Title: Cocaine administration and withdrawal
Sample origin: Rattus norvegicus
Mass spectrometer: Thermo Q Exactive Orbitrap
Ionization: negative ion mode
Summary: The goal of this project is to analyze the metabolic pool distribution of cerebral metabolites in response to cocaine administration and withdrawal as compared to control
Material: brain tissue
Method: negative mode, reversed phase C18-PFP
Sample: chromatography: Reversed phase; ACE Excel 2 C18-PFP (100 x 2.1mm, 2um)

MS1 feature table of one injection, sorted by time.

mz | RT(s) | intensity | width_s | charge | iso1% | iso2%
322.4 | 304 | 8.4e3 | 2 | - | - | -
194.1 | 305 | 3.0e4 | 2 | - | - | -
413.3 | 305 | 2.6e4 | 2 | - | - | -
497.2 | 305 | 1.4e4 | 2 | - | - | -
934.5 | 305 | 1.1e4 | 3 | - | - | -
494.3 | 305 | 1.1e4 | 2 | - | - | -
205.2 | 305 | 7.6e3 | 4 | - | - | -
658.4 | 305 | 7.5e3 | 2 | - | - | -
904.9 | 305 | 7.2e3 | 2 | - | - | -
873.4 | 305 | 6.2e3 | 5 | - | - | -
185.1 | 305 | 3.6e4 | 2 | 1 | 14 | 15
385.3 | 305 | 1.9e4 | 2 | - | - | -
517.2 | 305 | 1.4e4 | 3 | - | - | -
789.9 | 305 | 9.9e3 | 2 | - | - | -
437.4 | 305 | 7.4e3 | 5 | - | - | -
495.4 | 305 | 7.4e3 | 6 | - | - | -
727.2 | 305 | 6.5e3 | 2 | - | - | -
516.5 | 305 | 9.3e3 | 3 | - | - | -
557.1 | 305 | 7.5e3 | 3 | - | - | -
632.4 | 305 | 6.6e3 | 6 | - | - | -
209.2 | 306 | 2.6e4 | 2 | 1 | 14 | -
412.4 | 306 | 1.2e4 | 3 | - | - | -
966.6 | 306 | 9.5e3 | 5 | 1 | 43 | -
436.4 | 306 | 6.4e3 | 6 | - | - | -
265.2 | 306 | 2.7e4 | 2 | - | - | -
382.4 | 306 | 1.9e4 | 2 | - | - | -
245.2 | 306 | 1.5e4 | 3 | - | - | -
479.3 | 306 | 1.3e4 | 2 | - | - | -
400.3 | 306 | 1.3e4 | 2 | - | - | -
487.4 | 306 | 7.8e3 | 3 | - | - | -
368.3 | 306 | 7.7e3 | 3 | - | - | -
621.3 | 306 | 7.2e3 | 8 | - | - | -
568.2 | 306 | 6.8e3 | 2 | - | - | -
503.2 | 306 | 6.5e3 | 2 | - | - | -
728.1 | 306 | 6.3e3 | 3 | - | - | -
313.4 | 307 | 2.1e4 | 2 | - | - | -
291.2 | 307 | 1.5e4 | 8 | - | - | -
430.3 | 307 | 1.2e4 | 6 | - | - | -
794.2 | 307 | 1.1e4 | 2 | - | - | -
609.4 | 307 | 1.1e4 | 5 | - | - | -
687.4 | 307 | 1.0e4 | 5 | - | - | -
421.3 | 307 | 8.3e3 | 8 | - | - | -
434.1 | 307 | 7.7e3 | 4 | - | - | -
610.4 | 307 | 7.6e3 | 2 | - | - | -
656.4 | 307 | 7.4e3 | 2 | - | - | -
725.4 | 307 | 6.8e3 | 4 | - | - | -
745.0 | 307 | 6.4e3 | 2 | - | - | -
301.0 | 307 | 2.7e4 | 2 | 1 | 24 | -
432.2 | 307 | 1.6e4 | 2 | - | - | -
951.3 | 307 | 1.4e4 | 4 | - | - | -
463.2 | 307 | 1.3e4 | 5 | - | - | -
976.3 | 307 | 1.0e4 | 2 | - | - | -
420.3 | 307 | 9.0e3 | 4 | - | - | -
785.0 | 307 | 8.4e3 | 3 | - | - | -
336.4 | 307 | 8.3e3 | 3 | - | - | -
700.8 | 307 | 8.1e3 | 2 | - | - | -
193.2 | 307 | 7.2e3 | 2 | - | - | -
755.2 | 307 | 7.1e3 | 3 | - | - | -
409.5 | 307 | 6.5e3 | 4 | - | - | -
329.3 | 307 | 4.9e4 | 2 | - | - | -
703.2 | 307 | 1.7e4 | 2 | - | - | -
611.4 | 307 | 1.4e4 | 2 | - | - | -
874.6 | 307 | 1.0e4 | 2 | - | - | -
839.4 | 307 | 7.4e3 | 5 | - | - | -
521.3 | 307 | 7.4e3 | 3 | - | - | -
908.5 | 307 | 6.9e3 | 3 | - | - | -
465.2 | 307 | 6.5e3 | 3 | - | - | -
971.1 | 307 | 6.4e3 | 2 | - | - | -
499.4 | 308 | 1.6e4 | 2 | 1 | 46 | -
369.3 | 308 | 1.2e4 | 5 | - | - | -
935.5 | 308 | 1.1e4 | 2 | - | - | -
673.2 | 308 | 7.9e3 | 10 | - | - | -
266.3 | 308 | 7.1e3 | 3 | - | - | -
337.2 | 308 | 4.1e4 | 2 | - | - | -
290.2 | 308 | 3.5e4 | 1 | - | - | -
679.3 | 308 | 3.1e4 | 3 | 1 | 36 | -
498.4 | 308 | 2.6e4 | 2 | - | - | -
740.5 | 308 | 2.1e4 | 2 | - | - | -
850.3 | 308 | 1.9e4 | 2 | - | - | -
233.2 | 308 | 1.7e4 | 2 | 1 | 21 | -
251.1 | 308 | 1.5e4 | 4 | - | - | -
563.4 | 308 | 1.2e4 | 2 | - | - | -
288.1 | 308 | 1.1e4 | 2 | - | - | -
701.2 | 308 | 9.8e3 | 3 | - | - | -
362.3 | 308 | 9.2e3 | 3 | - | - | -
354.5 | 308 | 8.7e3 | 2 | - | - | -
282.4 | 308 | 8.4e3 | 6 | - | - | -
359.5 | 308 | 8.1e3 | 2 | - | - | -
448.4 | 309 | 5.6e4 | 2 | - | - | -
449.4 | 309 | 2.9e4 | 2 | - | - | -
450.4 | 309 | 1.8e4 | 2 | - | - | -
964.4 | 309 | 1.7e4 | 4 | - | - | -
785.4 | 309 | 1.5e4 | 2 | - | - | -
408.3 | 309 | 1.5e4 | 2 | - | - | -
355.3 | 309 | 9.7e3 | 2 | - | - | -
744.1 | 309 | 9.4e3 | 3 | - | - | -
672.7 | 309 | 8.5e3 | 3 | - | - | -
477.3 | 309 | 7.6e3 | 4 | - | - | -
389.3 | 309 | 6.3e3 | 6 | - | - | -
457.5 | 309 | 4.7e4 | 3 | - | - | -
